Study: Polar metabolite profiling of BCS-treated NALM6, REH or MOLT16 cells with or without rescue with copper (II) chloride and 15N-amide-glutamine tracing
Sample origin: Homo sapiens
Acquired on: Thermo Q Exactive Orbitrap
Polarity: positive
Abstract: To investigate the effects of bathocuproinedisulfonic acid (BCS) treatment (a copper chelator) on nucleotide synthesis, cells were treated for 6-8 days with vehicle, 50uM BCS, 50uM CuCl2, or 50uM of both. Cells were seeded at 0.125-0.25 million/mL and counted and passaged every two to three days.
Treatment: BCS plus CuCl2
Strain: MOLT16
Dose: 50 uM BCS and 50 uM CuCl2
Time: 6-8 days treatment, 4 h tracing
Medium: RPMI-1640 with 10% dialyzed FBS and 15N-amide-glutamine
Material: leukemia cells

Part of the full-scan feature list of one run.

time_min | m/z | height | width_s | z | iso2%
0.77 | 171.149 | 2.4e6 | 40 | - | -
1.57 | 124.087 | 1.3e6 | 6 | - | -
1.67 | 904.587 | 5.8e6 | 13 | 1 | 29
1.67 | 790.555 | 2.5e6 | 13 | 1 | 37
1.67 | 812.541 | 2.2e6 | 13 | 1 | -
1.67 | 838.552 | 1.8e6 | 13 | 1 | -
1.67 | 836.536 | 1.3e6 | 13 | 1 | -
1.67 | 840.566 | 1.2e6 | 15 | 1 | 19
1.67 | 814.555 | 1.2e6 | 13 | 1 | -
1.67 | 762.523 | 1.2e6 | 13 | 1 | -
1.67 | 887.560 | 1.1e6 | 12 | 1 | 29
1.70 | 627.531 | 2.1e6 | 12 | 1 | -
1.70 | 84.508 | 1.4e6 | 9 | - | -
1.70 | 902.390 | 1.2e6 | 9 | 1 | 15
1.72 | 768.548 | 6.2e6 | 38 | 1 | -
1.72 | 724.522 | 5.1e6 | 32 | 1 | 18
1.72 | 750.534 | 2.7e6 | 32 | 1 | -
1.72 | 776.552 | 1.1e6 | 36 | 1 | -
1.74 | 391.283 | 6.7e6 | 26 | 1 | -
1.74 | 752.552 | 4.7e6 | 52 | 1 | 27
1.74 | 836.608 | 2.2e6 | 25 | 1 | -
1.74 | 748.520 | 1.7e6 | 25 | 1 | -
1.74 | 822.633 | 1.5e6 | 28 | 1 | -
1.74 | 766.532 | 1.2e6 | 28 | 1 | -
1.74 | 780.584 | 1.0e6 | 52 | - | -
1.74 | 818.603 | 9.7e5 | 25 | 1 | -
1.77 | 760.578 | 5.1e7 | 31 | 1 | 13
1.77 | 768.584 | 1.6e7 | 28 | 1 | 20
1.77 | 786.595 | 1.5e7 | 28 | 1 | -
1.77 | 782.564 | 1.5e7 | 26 | 1 | -
1.77 | 810.596 | 1.2e7 | 26 | 1 | 29
1.77 | 758.563 | 1.1e7 | 28 | 1 | -
1.77 | 808.581 | 9.3e6 | 26 | 1 | -
1.77 | 788.610 | 9.3e6 | 31 | 1 | 11
1.77 | 796.616 | 9.0e6 | 26 | 1 | 17
1.77 | 794.600 | 8.8e6 | 26 | 1 | -
1.77 | 766.568 | 4.0e6 | 23 | 1 | -
1.77 | 746.567 | 3.9e6 | 33 | 1 | 18
1.77 | 792.585 | 3.3e6 | 26 | 1 | -
1.77 | 806.565 | 2.8e6 | 23 | 1 | -
1.77 | 834.598 | 2.5e6 | 23 | 1 | -
1.77 | 84.509 | 2.5e6 | 26 | 1 | -
1.77 | 706.534 | 2.4e6 | 28 | 1 | -
1.77 | 832.582 | 2.0e6 | 23 | 1 | -
1.77 | 820.618 | 1.9e6 | 25 | 1 | -
1.77 | 774.594 | 1.6e6 | 33 | 1 | -
1.77 | 772.578 | 1.4e6 | 25 | 1 | -
1.77 | 772.614 | 1.3e6 | 31 | 1 | -
1.77 | 778.568 | 1.2e6 | 38 | 1 | -
1.77 | 84.620 | 1.1e6 | 31 | - | -
1.79 | 732.551 | 2.7e7 | 31 | 1 | 29
1.79 | 718.571 | 1.2e7 | 31 | 1 | 29
1.79 | 784.578 | 6.8e6 | 26 | 1 | -
1.79 | 746.604 | 6.5e6 | 35 | 1 | 16
1.79 | 744.588 | 2.0e6 | 29 | 1 | -
1.79 | 730.535 | 1.9e6 | 25 | 1 | -
1.79 | 780.548 | 1.4e6 | 28 | 1 | -
1.79 | 81.394 | 1.3e6 | 31 | - | -
1.79 | 756.547 | 1.0e6 | 28 | 1 | -
1.79 | 716.555 | 1.0e6 | 25 | 1 | -
1.82 | 149.023 | 3.0e6 | 36 | 1 | -
1.82 | 384.771 | 1.3e6 | 23 | 2 | -
1.84 | 393.285 | 1.1e7 | 22 | 1 | 3
1.84 | 376.258 | 5.1e6 | 23 | 1 | 4
1.84 | 680.517 | 1.3e6 | 23 | 1 | 16
1.84 | 770.557 | 1.1e6 | 52 | - | -
1.86 | 311.184 | 4.4e6 | 17 | 1 | -
1.86 | 434.311 | 1.5e6 | 20 | 1 | -
1.86 | 701.554 | 1.4e6 | 29 | 1 | -
1.89 | 703.570 | 7.0e6 | 54 | 1 | 12
1.89 | 442.036 | 5.3e6 | 28 | 1 | 9
1.89 | 124.087 | 1.0e6 | 6 | - | -
1.91 | 239.128 | 2.2e6 | 25 | - | -
1.91 | 502.244 | 1.1e6 | 26 | - | -
1.94 | 343.152 | 1.3e6 | 28 | - | -
1.96 | 332.148 | 5.1e6 | 29 | - | -
1.96 | 474.009 | 2.5e6 | 31 | 1 | 15
1.99 | 163.076 | 4.5e6 | 31 | 1 | -
2.01 | 149.060 | 1.9e7 | 29 | 1 | 1
2.01 | 315.122 | 6.0e6 | 28 | 1 | 3
2.01 | 118.065 | 9.7e5 | 36 | - | -
2.03 | 333.152 | 1.1e6 | 26 | - | -
2.06 | 524.372 | 1.6e6 | 26 | 1 | -
2.08 | 264.078 | 1.1e6 | 20 | 1 | 31
2.08 | 176.071 | 1.0e6 | 32 | - | -
2.11 | 335.105 | 2.5e6 | 20 | 1 | -
2.11 | 160.043 | 1.9e6 | 32 | 1 | -
2.11 | 496.340 | 1.3e6 | 22 | 1 | -
2.20 | 226.180 | 5.2e6 | 25 | 1 | -
2.20 | 244.190 | 3.0e6 | 25 | 1 | -
2.23 | 348.063 | 6.7e6 | 28 | 1 | 5
2.25 | 459.067 | 2.8e6 | 15 | 1 | 9
2.42 | 238.082 | 1.8e7 | 10 | 1 | -
2.42 | 137.071 | 5.9e6 | 4 | 1 | -
2.42 | 192.160 | 3.7e6 | 10 | 1 | -
2.42 | 325.102 | 2.9e6 | 15 | 1 | -
2.42 | 239.148 | 2.2e6 | 9 | 1 | -
2.42 | 445.051 | 1.0e6 | 7 | - | -
2.45 | 336.064 | 2.0e6 | 6 | 1 | -
2.47 | 239.066 | 2.9e8 | 12 | 1 | 1
2.47 | 195.077 | 2.1e7 | 12 | 1 | -
2.47 | 133.076 | 5.0e6 | 10 | 1 | -
2.47 | 195.123 | 3.6e6 | 22 | 1 | -
2.47 | 177.066 | 3.2e6 | 12 | 1 | -
2.47 | 446.992 | 2.2e6 | 10 | 1 | -
2.47 | 240.063 | 1.8e6 | 10 | - | -
2.47 | 462.966 | 1.2e6 | 13 | - | -
2.47 | 120.068 | 1.2e6 | 26 | - | -
2.47 | 114.091 | 9.5e5 | 41 | - | -
2.54 | 167.082 | 8.8e7 | 23 | 1 | 1
2.54 | 149.071 | 1.6e7 | 25 | 1 | -
2.54 | 121.076 | 4.6e6 | 20 | 1 | -
2.54 | 136.063 | 1.8e6 | 18 | - | -
2.57 | 355.112 | 3.6e6 | 31 | 1 | -
2.59 | 169.097 | 2.8e6 | 26 | - | -
2.59 | 470.068 | 2.4e6 | 6 | 1 | -
2.62 | 377.094 | 9.6e5 | 18 | 1 | -
2.64 | 294.053 | 2.1e6 | 20 | 1 | -
2.67 | 521.084 | 1.5e7 | 28 | 1 | 7
2.69 | 151.097 | 1.9e6 | 19 | - | -
2.72 | 323.086 | 5.4e6 | 28 | 1 | -
2.72 | 366.074 | 3.6e6 | 31 | 1 | -
2.72 | 170.045 | 2.9e6 | 26 | - | -
2.74 | 351.081 | 3.3e6 | 25 | 1 | -
2.74 | 279.096 | 1.5e6 | 31 | 1 | -
2.74 | 251.102 | 1.1e6 | 28 | 1 | -
2.76 | 197.092 | 1.2e6 | 60 | - | -
2.79 | 188.056 | 1.5e6 | 29 | - | -
2.81 | 124.063 | 1.2e6 | 34 | - | -
2.81 | 624.028 | 9.9e5 | 23 | 1 | 54
2.86 | 166.098 | 5.7e6 | 6 | - | -
2.89 | 144.982 | 5.1e6 | 41 | 1 | 38
2.89 | 227.066 | 2.5e6 | 22 | - | -
2.91 | 102.055 | 6.4e6 | 15 | 1 | -
2.94 | 183.077 | 3.0e6 | 9 | 1 | -
2.94 | 212.056 | 1.5e6 | 25 | 1 | -
2.94 | 201.087 | 1.2e6 | 9 | - | -
2.96 | 155.082 | 9.6e6 | 19 | 1 | -
2.96 | 256.092 | 3.1e6 | 22 | 1 | -
2.96 | 554.105 | 2.0e6 | 41 | - | -
2.96 | 83.060 | 1.4e6 | 35 | - | -
2.98 | 341.042 | 3.0e6 | 19 | 1 | 6
2.98 | 417.020 | 1.3e6 | 25 | 1 | -
3.01 | 166.098 | 1.2e7 | 12 | 1 | -
3.01 | 123.055 | 2.7e6 | 13 | 1 | -
3.01 | 200.056 | 1.1e6 | 22 | - | -
3.03 | 271.092 | 1.2e6 | 26 | - | -
3.03 | 190.098 | 1.1e6 | 57 | 1 | -
3.08 | 171.149 | 2.7e6 | 322 | - | -
3.13 | 192.087 | 5.4e6 | 15 | 1 | -
3.16 | 313.102 | 4.5e6 | 19 | 1 | -
3.28 | 166.098 | 1.2e7 | 12 | - | -
3.30 | 101.071 | 1.1e6 | 7 | - | -
3.30 | 136.087 | 1.1e6 | 31 | - | -
3.33 | 124.087 | 1.0e6 | 7 | - | -
3.38 | 373.123 | 1.5e6 | 32 | 1 | -
3.40 | 185.092 | 4.3e7 | 23 | 1 | -
3.42 | 479.945 | 1.3e6 | 65 | - | -
3.45 | 290.086 | 1.6e7 | 22 | 1 | 2
3.45 | 306.081 | 2.0e6 | 22 | 1 | -
3.47 | 170.081 | 1.9e6 | 20 | 1 | -
3.47 | 288.070 | 1.5e6 | 20 | 1 | 9
3.50 | 477.950 | 8.3e6 | 55 | 1 | -
3.50 | 667.009 | 1.1e6 | 26 | 1 | 19
3.57 | 113.071 | 3.1e7 | 17 | 1 | -
3.57 | 95.060 | 4.1e6 | 17 | 1 | -
3.59 | 873.917 | 3.5e6 | 25 | 1 | 31
3.59 | 878.873 | 3.1e6 | 20 | 1 | 34
3.62 | 279.058 | 1.6e6 | 17 | 1 | -
3.62 | 131.034 | 1.1e6 | 19 | - | -
3.64 | 466.907 | 3.5e6 | 26 | - | -
3.67 | 450.933 | 1.2e7 | 25 | 1 | 12
3.67 | 125.071 | 1.1e6 | 80 | - | -
3.67 | 482.905 | 1.1e6 | 41 | - | -
3.69 | 168.066 | 1.8e6 | 17 | 1 | -
3.71 | 143.082 | 2.5e6 | 19 | - | -
3.71 | 243.097 | 1.5e6 | 38 | - | -
3.71 | 846.899 | 1.1e6 | 22 | 1 | 33
3.71 | 186.076 | 9.6e5 | 20 | - | -
3.76 | 213.087 | 3.5e6 | 64 | - | -
3.79 | 124.087 | 1.2e6 | 6 | - | -
3.81 | 343.112 | 8.6e6 | 40 | 1 | -
3.83 | 342.026 | 1.5e6 | 20 | 1 | -
3.86 | 230.066 | 1.9e6 | 22 | 1 | -
3.88 | 448.976 | 2.9e6 | 67 | - | -
3.88 | 324.016 | 1.0e6 | 23 | 1 | -
3.88 | 359.053 | 1.0e6 | 22 | - | -
3.91 | 172.061 | 3.8e6 | 22 | 1 | -
3.98 | 445.977 | 1.3e8 | 69 | 1 | 13
3.98 | 215.103 | 4.2e6 | 61 | - | -
3.98 | 410.939 | 2.5e6 | 67 | 1 | -
3.98 | 171.077 | 2.4e6 | 26 | 1 | -
3.98 | 335.105 | 1.1e6 | 42 | - | -
4.00 | 180.087 | 1.1e7 | 40 | 1 | -
4.00 | 301.102 | 3.0e6 | 46 | 1 | -
4.00 | 136.062 | 2.0e6 | 6 | - | -
4.00 | 104.071 | 1.3e6 | 16 | - | -
4.15 | 257.076 | 7.5e7 | 64 | 1 | 1
4.17 | 130.050 | 2.1e6 | 19 | 1 | -
4.20 | 136.062 | 8.7e6 | 19 | 1 | 5
4.20 | 162.076 | 1.1e6 | 46 | 1 | -
4.22 | 125.071 | 1.2e6 | 38 | 1 | -
4.24 | 143.082 | 9.6e6 | 23 | 1 | -
4.29 | 841.943 | 2.1e6 | 45 | - | -
4.39 | 148.061 | 1.8e6 | 9 | - | -
4.46 | 117.085 | 3.7e6 | 19 | 1 | -
4.58 | 289.055 | 1.5e7 | 22 | 1 | 2
4.58 | 445.108 | 1.9e6 | 116 | - | -
4.58 | 89.997 | 1.4e6 | 33 | - | -
4.75 | 201.087 | 1.7e6 | 40 | - | -
4.77 | 220.118 | 3.7e6 | 82 | 1 | -
4.85 | 175.110 | 1.9e6 | 26 | - | -
4.87 | 166.087 | 1.8e7 | 25 | 1 | 1
4.87 | 129.105 | 1.6e7 | 25 | - | -
4.89 | 176.114 | 2.5e7 | 26 | - | -
4.89 | 120.081 | 8.5e6 | 19 | 1 | -
4.89 | 128.102 | 1.2e6 | 26 | - | -
4.97 | 148.061 | 1.2e7 | 59 | - | -
4.97 | 814.930 | 1.0e7 | 7 | 1 | 23
5.06 | 186.076 | 2.2e6 | 27 | 1 | -
5.11 | 124.087 | 1.4e6 | 6 | - | -
5.14 | 157.061 | 1.3e6 | 75 | - | -
5.18 | 202.071 | 1.8e6 | 26 | - | -
5.18 | 86.096 | 1.2e6 | 7 | - | -
5.21 | 544.034 | 2.0e6 | 58 | - | -
5.28 | 173.092 | 1.2e7 | 22 | 1 | -
5.28 | 144.982 | 1.9e6 | 29 | - | -
5.28 | 111.055 | 1.7e6 | 6 | 1 | -
5.28 | 88.076 | 1.3e6 | 10 | 1 | -
5.30 | 192.175 | 1.7e6 | 25 | 1 | -
5.33 | 413.993 | 2.7e6 | 52 | - | -
5.33 | 129.105 | 2.7e6 | 12 | - | -
5.33 | 129.066 | 1.7e6 | 19 | 1 | -
5.33 | 92.110 | 1.6e6 | 10 | - | -
5.35 | 239.066 | 5.0e6 | 6 | - | -
5.35 | 111.055 | 1.9e6 | 14 | 1 | -
5.40 | 809.975 | 4.8e7 | 85 | 1 | 23
5.40 | 89.997 | 2.3e6 | 52 | - | -
5.40 | 92.110 | 2.1e6 | 23 | - | -
5.42 | 86.096 | 5.2e6 | 16 | - | -
5.52 | 192.087 | 7.6e6 | 36 | 1 | -
5.52 | 413.976 | 2.0e6 | 77 | 1 | -
5.55 | 413.982 | 2.1e6 | 78 | 1 | -
5.62 | 414.005 | 2.5e8 | 85 | 1 | 8
5.62 | 378.967 | 3.3e6 | 85 | - | -
5.67 | 89.997 | 2.1e6 | 12 | - | -
5.76 | 287.086 | 4.9e6 | 22 | 1 | 2
5.76 | 215.067 | 2.1e6 | 22 | 1 | -
5.76 | 144.982 | 2.1e6 | 26 | - | -
5.76 | 127.062 | 1.6e6 | 23 | - | -
5.76 | 158.045 | 1.3e6 | 19 | - | -
5.76 | 528.075 | 9.6e5 | 22 | 1 | -
5.79 | 415.097 | 1.5e7 | 14 | 1 | 3
5.79 | 86.097 | 9.9e6 | 9 | - | -
5.79 | 148.061 | 5.5e6 | 19 | - | -
5.79 | 438.059 | 2.7e6 | 52 | 1 | -
5.79 | 431.092 | 1.7e6 | 14 | 1 | -
5.79 | 271.038 | 1.0e6 | 20 | 1 | -
5.81 | 301.048 | 7.0e6 | 20 | 1 | 4
5.83 | 120.066 | 4.9e6 | 9 | - | -
5.83 | 364.988 | 2.5e6 | 72 | 1 | 8
5.86 | 337.030 | 2.1e6 | 74 | 1 | 9
5.86 | 351.009 | 1.1e6 | 51 | - | -
5.88 | 263.075 | 2.6e6 | 32 | 1 | -
5.88 | 245.065 | 1.2e6 | 32 | 1 | -
5.91 | 132.102 | 4.7e7 | 14 | 1 | -
5.91 | 139.119 | 2.3e7 | 14 | - | -
5.91 | 86.097 | 1.3e7 | 12 | 1 | -
5.91 | 92.110 | 4.7e6 | 20 | - | -
5.91 | 168.012 | 1.5e6 | 71 | - | -
5.93 | 283.037 | 1.6e6 | 64 | 1 | -
5.96 | 231.097 | 1.6e6 | 49 | 1 | -
6.05 | 253.081 | 1.4e6 | 23 | - | -
6.15 | 131.082 | 1.1e6 | 64 | - | -
6.20 | 188.071 | 4.7e6 | 22 | 1 | 14
6.22 | 160.061 | 1.4e6 | 35 | 1 | -
6.25 | 156.072 | 2.5e7 | 23 | - | -
6.25 | 150.059 | 1.6e7 | 23 | 1 | 5
6.25 | 138.049 | 8.3e6 | 23 | - | -
6.25 | 203.103 | 6.9e6 | 32 | 1 | 53
6.25 | 192.051 | 1.9e6 | 33 | - | -
6.25 | 516.038 | 1.2e6 | 47 | 1 | -
6.25 | 155.069 | 1.2e6 | 23 | - | -
6.25 | 113.023 | 1.1e6 | 26 | - | -
6.27 | 133.032 | 5.8e6 | 23 | 1 | 5
6.27 | 90.055 | 2.7e6 | 33 | 1 | -
6.29 | 158.068 | 1.1e6 | 23 | - | -
6.29 | 109.063 | 1.1e6 | 22 | - | -
6.37 | 319.065 | 9.6e5 | 47 | - | -
6.39 | 102.055 | 2.5e7 | 28 | 1 | -
6.44 | 102.055 | 2.5e7 | 7 | 1 | -
6.46 | 222.097 | 3.3e6 | 60 | 1 | -
6.51 | 141.066 | 5.0e6 | 20 | 1 | -
6.51 | 159.077 | 4.2e6 | 19 | 1 | -
6.56 | 214.071 | 2.0e6 | 31 | 1 | -
6.63 | 232.081 | 2.5e6 | 35 | - | -
6.71 | 418.960 | 7.6e6 | 71 | 1 | 8
6.75 | 171.149 | 2.5e6 | 19 | - | -
6.75 | 434.934 | 1.5e6 | 57 | 1 | 15
6.93 | 836.908 | 9.5e5 | 29 | 1 | 24
7.00 | 100.112 | 1.0e6 | 127 | 1 | -
7.05 | 116.071 | 6.6e6 | 4 | - | -
7.05 | 158.154 | 2.3e6 | 19 | 1 | -
7.07 | 118.086 | 4.5e6 | 32 | - | -
7.07 | 124.100 | 3.1e6 | 28 | - | -
7.12 | 120.066 | 3.6e7 | 37 | 1 | 1
7.19 | 165.051 | 1.5e6 | 26 | 1 | 15
7.24 | 287.086 | 6.2e6 | 18 | 1 | 2
7.27 | 245.076 | 3.0e6 | 12 | 1 | -
7.27 | 271.092 | 1.2e6 | 12 | 1 | -
7.27 | 227.066 | 1.2e6 | 13 | - | -
7.29 | 257.076 | 1.2e7 | 13 | 1 | 1
7.29 | 127.050 | 2.8e6 | 10 | 1 | -
7.29 | 387.102 | 2.7e6 | 12 | 1 | -
7.29 | 305.097 | 2.0e6 | 12 | 1 | -
7.29 | 282.082 | 1.9e6 | 10 | 1 | -
7.29 | 273.071 | 1.8e6 | 13 | 1 | -
7.29 | 297.068 | 1.3e6 | 12 | 1 | -
7.29 | 358.123 | 1.2e6 | 10 | 1 | -
7.29 | 124.063 | 1.0e6 | 12 | - | -
7.32 | 116.071 | 9.9e7 | 20 | 1 | -
7.32 | 122.085 | 2.3e7 | 20 | - | -
7.32 | 157.061 | 1.4e7 | 10 | 1 | -
7.32 | 139.050 | 6.3e6 | 12 | 1 | -
7.32 | 117.074 | 5.6e6 | 17 | 1 | -
7.32 | 192.051 | 3.5e6 | 12 | 1 | 31
7.32 | 276.070 | 3.1e6 | 12 | 1 | 7
7.32 | 303.081 | 3.0e6 | 12 | 1 | -
7.32 | 70.065 | 2.6e6 | 19 | 1 | -
7.32 | 167.082 | 1.7e6 | 20 | 1 | -
7.32 | 289.102 | 1.5e6 | 12 | 1 | -
7.32 | 344.107 | 1.0e6 | 15 | 1 | -
7.34 | 306.081 | 1.7e6 | 12 | 1 | -
7.34 | 433.108 | 1.4e6 | 13 | 1 | -
7.36 | 275.087 | 1.8e7 | 17 | 1 | 2
7.36 | 229.082 | 1.9e6 | 12 | 1 | -
7.36 | 202.071 | 1.5e6 | 34 | 1 | -
7.39 | 75.076 | 9.7e5 | 22 | - | -
7.44 | 378.138 | 8.1e6 | 15 | 1 | 3
7.44 | 384.152 | 1.6e6 | 12 | 1 | -
7.46 | 220.082 | 2.3e6 | 29 | - | -
7.51 | 185.092 | 6.0e6 | 20 | 1 | -
7.51 | 191.103 | 4.9e6 | 6 | - | -
7.51 | 247.092 | 3.8e6 | 18 | 1 | -
7.51 | 203.103 | 2.5e6 | 6 | - | -
7.51 | 221.113 | 1.5e6 | 23 | - | -
7.51 | 293.097 | 1.4e6 | 6 | - | -
7.51 | 231.097 | 1.3e6 | 25 | - | -
7.51 | 304.065 | 1.2e6 | 42 | - | -
7.53 | 136.076 | 5.4e6 | 15 | 1 | -
7.53 | 187.072 | 1.9e6 | 20 | 1 | -
7.53 | 123.044 | 1.7e6 | 16 | 1 | -
7.56 | 263.075 | 5.9e7 | 22 | 1 | 2
7.56 | 192.109 | 2.0e7 | 15 | - | -
7.56 | 245.065 | 1.9e7 | 22 | 1 | 2
7.56 | 182.081 | 1.7e7 | 16 | 1 | -
7.56 | 256.092 | 8.7e6 | 20 | 1 | 1
7.56 | 145.100 | 4.9e6 | 15 | - | -
7.56 | 174.085 | 4.8e6 | 15 | - | -
7.56 | 165.055 | 4.5e6 | 15 | 1 | -
7.56 | 382.133 | 4.5e6 | 28 | 1 | 4
7.56 | 454.177 | 3.3e6 | 13 | 1 | -
7.56 | 444.149 | 2.7e6 | 13 | 1 | 6
7.56 | 115.039 | 2.7e6 | 22 | 1 | -
7.56 | 130.068 | 2.1e6 | 15 | - | -
7.56 | 127.076 | 1.3e6 | 15 | - | -
7.56 | 308.133 | 1.2e6 | 22 | 1 | -
7.58 | 220.095 | 2.5e6 | 18 | 1 | -
7.58 | 321.128 | 1.0e6 | 23 | 1 | -
7.63 | 285.057 | 4.0e6 | 23 | 1 | -
7.63 | 171.077 | 2.2e6 | 16 | 1 | 14
7.63 | 227.055 | 9.9e5 | 25 | - | -
7.66 | 189.087 | 7.5e6 | 16 | 1 | -
7.68 | 217.082 | 1.6e6 | 23 | 1 | -
7.71 | 292.102 | 1.6e6 | 37 | 1 | -
7.71 | 201.051 | 1.0e6 | 19 | 1 | -
7.73 | 225.072 | 1.1e6 | 40 | - | -
7.75 | 162.113 | 6.5e6 | 15 | 1 | -
7.78 | 208.045 | 4.0e6 | 41 | - | -
7.80 | 122.081 | 1.2e6 | 16 | - | -
7.83 | 146.118 | 1.3e6 | 15 | 1 | -
7.85 | 190.035 | 2.8e6 | 42 | 1 | -
7.85 | 278.086 | 2.7e6 | 23 | - | -
7.85 | 307.065 | 1.9e6 | 23 | 1 | -
7.88 | 156.029 | 2.5e6 | 23 | 1 | -
7.90 | 274.103 | 7.3e6 | 21 | 1 | 1
7.90 | 327.102 | 1.6e6 | 29 | 1 | -
7.93 | 230.113 | 9.7e5 | 19 | 1 | -
7.95 | 230.027 | 6.2e6 | 34 | 1 | 2
7.95 | 166.053 | 2.4e6 | 6 | - | -
7.95 | 359.107 | 9.8e5 | 19 | 1 | -
7.97 | 229.082 | 1.5e6 | 16 | 1 | -
7.97 | 248.076 | 1.1e6 | 55 | - | -
7.97 | 236.076 | 9.8e5 | 19 | - | -
8.00 | 191.103 | 3.4e6 | 6 | - | -
8.00 | 292.113 | 1.9e6 | 6 | - | -
8.00 | 168.077 | 1.0e6 | 18 | - | -
8.05 | 250.104 | 8.3e6 | 13 | 1 | -
8.07 | 329.060 | 4.4e6 | 12 | 1 | -
8.07 | 351.042 | 2.0e6 | 10 | 1 | -
